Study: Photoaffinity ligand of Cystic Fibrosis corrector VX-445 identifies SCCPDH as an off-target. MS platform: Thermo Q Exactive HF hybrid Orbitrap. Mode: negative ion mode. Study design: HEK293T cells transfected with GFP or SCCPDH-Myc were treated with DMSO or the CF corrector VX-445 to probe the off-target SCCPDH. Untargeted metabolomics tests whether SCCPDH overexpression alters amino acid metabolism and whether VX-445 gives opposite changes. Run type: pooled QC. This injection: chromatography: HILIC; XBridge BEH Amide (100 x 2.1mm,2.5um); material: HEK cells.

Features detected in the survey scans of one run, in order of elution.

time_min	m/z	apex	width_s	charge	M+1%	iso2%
6.53	180.059	2.2e4	6	-	-	-
6.60	320.062	3.6e4	16	1	16	-
6.63	211.001	6.7e4	6	-	-	-
6.64	129.975	5.4e4	39	-	-	-
6.68	261.073	2.9e4	5	-	-	-
6.69	132.867	2.0e5	5	-	-	-
6.69	134.864	1.0e5	22	-	-	-
6.74	245.043	2.4e4	6	-	-	-
6.75	132.867	2.1e5	2	-	-	-
6.76	190.928	1.5e5	42	1	4	-
6.76	134.865	5.5e4	24	-	-	-
6.77	102.949	2.4e4	41	-	-	-
6.77	136.862	6.2e4	22	-	-	-
6.82	299.098	2.2e4	6	-	-	-
6.82	303.084	1.1e5	4	1	13	-
6.83	285.073	2.4e4	4	-	-	-
6.83	325.066	4.0e4	5	1	15	-
6.89	146.965	7.0e4	23	-	-	-
6.90	334.025	2.5e4	2	-	-	-
6.91	343.980	2.3e4	2	-	-	-
6.91	266.037	3.0e4	3	-	-	-
6.91	188.020	2.8e4	3	-	-	-
6.92	215.040	5.2e4	3	-	-	-
6.92	250.021	2.9e4	3	-	-	-
6.92	429.044	2.3e4	2	-	-	-
6.92	198.049	2.1e5	7	1	5	-
6.92	229.987	4.6e4	7	-	-	-
6.92	351.101	4.4e4	3	-	-	-
6.93	284.117	2.3e4	7	-	-	-
6.93	436.165	4.3e4	4	1	15	-
6.94	361.057	3.1e4	6	-	-	-
6.96	107.025	5.4e4	109	-	-	-
6.96	446.121	3.3e4	7	-	-	-
6.96	676.323	3.2e4	6	1	31	-
6.96	545.253	4.2e4	6	-	-	-
6.97	339.008	2.6e4	15	-	-	-
6.97	108.012	2.2e5	2	-	-	-
6.97	84.009	2.4e4	53	-	-	-
6.97	916.481	2.2e4	4	-	-	-
6.98	261.132	1.7e5	6	-	-	-
